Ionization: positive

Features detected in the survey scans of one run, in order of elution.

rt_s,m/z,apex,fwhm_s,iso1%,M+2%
154,114.074,5.1e0,3,-,-
154,131.053,4.1e1,3,-,-
154,103.058,2.4e1,3,-,-
154,145.936,1.3e1,4,-,-
155,188.039,3.1e1,3,-,-
157,141.961,4.4e1,9,-,-
158,112.962,1.3e1,7,-,-
158,102.094,1.2e1,2,-,-
159,126.958,5.1e0,5,-,-
160,382.145,1.6e1,5,-,-
160,114.974,1.3e1,3,-,-
160,289.120,7.8e0,4,-,-
160,201.110,5.1e0,5,-,-
161,128.954,4.3e1,15,-,-
161,195.114,9.8e0,4,-,-
161,100.510,7.1e0,5,-,-
161,261.031,2.8e1,2,-,-
161,355.081,1.7e1,4,-,-
161,339.045,6.1e0,4,-,-
162,140.966,5.0e0,5,-,-
163,145.933,1.2e1,5,-,-
163,139.025,1.0e1,3,-,-
163,112.955,9.1e0,5,-,-
164,404.123,3.2e1,4,-,-
164,111.025,2.2e1,15,-,-
164,158.003,1.4e1,4,-,-
165,102.014,6.1e0,3,-,-
165,111.985,1.2e1,4,-,-
166,141.960,4.5e1,11,-,-
166,279.123,2.0e1,3,-,-
166,169.968,6.1e0,5,-,-
167,117.937,1.1e1,3,-,-
167,100.511,7.1e0,5,-,-
169,112.020,8.1e0,5,-,-
169,113.968,5.6e1,37,-,-
170,110.023,1.0e1,5,-,-
171,117.960,7.4e0,4,-,-
173,117.940,6.6e0,5,-,-
174,236.941,7.1e0,5,-,-
174,193.917,9.1e0,4,-,-
